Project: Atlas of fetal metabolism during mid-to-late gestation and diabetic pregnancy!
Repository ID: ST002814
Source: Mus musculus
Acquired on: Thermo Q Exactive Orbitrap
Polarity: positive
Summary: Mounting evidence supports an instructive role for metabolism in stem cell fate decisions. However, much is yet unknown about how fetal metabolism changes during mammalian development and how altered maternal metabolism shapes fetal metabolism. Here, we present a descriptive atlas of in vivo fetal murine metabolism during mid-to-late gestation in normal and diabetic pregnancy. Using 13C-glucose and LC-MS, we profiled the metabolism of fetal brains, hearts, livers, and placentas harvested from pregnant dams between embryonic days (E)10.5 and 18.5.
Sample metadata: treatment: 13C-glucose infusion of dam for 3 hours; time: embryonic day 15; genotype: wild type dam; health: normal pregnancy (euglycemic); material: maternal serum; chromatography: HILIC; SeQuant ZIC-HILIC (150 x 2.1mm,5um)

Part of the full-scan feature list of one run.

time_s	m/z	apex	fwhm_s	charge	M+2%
361	217.118	3.8e4	29	-	-
361	227.079	3.5e4	22	-	-
361	115.036	3.4e4	13	-	-
361	107.842	2.5e4	19	-	-
361	966.909	2.2e4	22	-	-
361	107.818	2.1e4	32	-	-
361	107.070	1.6e4	25	-	-
364	90.055	3.9e5	29	-	-
364	970.254	3.5e5	35	3	-
364	970.143	2.5e5	38	3	-
364	116.088	2.1e5	22	-	-
364	968.807	1.6e5	32	-	-
364	970.031	1.2e5	41	-	-
364	133.019	9.9e4	32	-	-
364	226.044	9.4e4	25	-	-
364	265.113	8.8e4	25	-	-
364	182.073	8.0e4	22	-	-
364	748.227	7.7e4	29	-	-
364	871.725	7.5e4	44	-	-
364	190.143	6.6e4	25	-	-
364	797.248	4.7e4	25	1	-
364	183.078	3.8e4	22	-	-
364	290.159	3.5e4	16	-	-
364	133.082	3.2e4	19	-	-
364	182.071	3.1e4	16	-	-
364	445.164	3.0e4	41	-	-
364	363.154	2.6e4	16	-	-
364	236.072	2.5e4	41	-	-
364	366.129	2.5e4	19	-	-
364	107.830	2.3e4	22	-	-
364	133.071	2.0e4	13	-	-
367	160.125	1.6e5	25	-	-
367	122.095	1.3e5	16	-	-
367	204.063	1.2e5	25	-	-
367	971.257	1.2e5	32	-	-
367	969.141	1.0e5	32	-	-
367	279.100	1.0e5	25	-	-
367	971.477	9.2e4	41	-	-
367	134.058	8.9e4	32	-	-
367	874.733	8.6e4	35	1	-
367	119.049	8.0e4	25	-	-
367	160.123	6.7e4	28	-	-
367	871.928	6.3e4	38	-	-
367	200.058	4.9e4	25	-	-
367	157.097	4.5e4	41	-	-
367	873.829	4.4e4	45	-	-
367	115.063	4.2e4	16	-	-
367	874.231	3.9e4	48	-	-
367	220.036	3.6e4	22	-	-
367	192.074	2.7e4	29	-	-
367	180.068	2.3e4	19	-	-
371	161.092	3.2e5	25	-	-
371	970.921	2.1e5	48	1	22
371	314.134	2.0e5	22	1	-
371	160.077	1.6e5	16	-	-
371	236.123	1.2e5	28	-	-
371	133.101	1.2e5	35	-	-
371	254.123	1.0e5	25	-	-
371	873.630	9.9e4	29	2	-
371	162.095	8.2e4	25	-	-
371	182.147	7.9e4	25	-	-
371	876.134	7.5e4	38	-	-
371	171.016	6.3e4	25	-	-
371	162.100	6.1e4	35	-	-
371	160.117	5.6e4	25	-	-
371	123.078	5.0e4	22	-	-
371	972.369	4.8e4	57	3	-
371	973.259	4.3e4	41	-	-
371	244.079	3.5e4	48	-	-
371	177.024	2.7e4	16	-	-
371	231.062	2.6e4	19	-	-
371	262.128	2.6e4	19	-	-
371	304.247	1.9e4	51	-	-
374	160.110	3.5e5	16	1	108
374	162.168	3.5e5	16	1	-
374	160.153	2.6e5	19	-	-
374	160.126	2.6e5	25	-	-
374	160.188	2.5e5	16	-	-
374	971.032	1.7e5	48	-	-
374	160.138	1.4e5	25	-	-
374	162.121	1.3e5	25	-	-
374	160.142	9.2e4	22	-	-
374	160.161	8.2e4	16	-	-
374	122.118	8.2e4	25	-	-
374	875.435	8.1e4	25	2	-
374	365.173	6.9e4	16	-	-
374	971.588	6.7e4	44	1	-
374	122.085	6.5e4	25	-	-
374	877.538	5.4e4	22	-	-
374	433.330	5.2e4	294	-	-
374	969.920	4.8e4	25	-	-
374	122.089	3.8e4	22	-	-
374	455.068	3.7e4	19	-	-
374	962.579	3.1e4	29	-	-
374	348.175	3.0e4	13	-	-
374	153.040	2.8e4	29	-	-
374	232.117	2.4e4	13	-	-
374	123.055	1.7e4	29	-	-
377	163.109	1.6e5	25	-	-
377	876.737	1.3e5	22	-	-
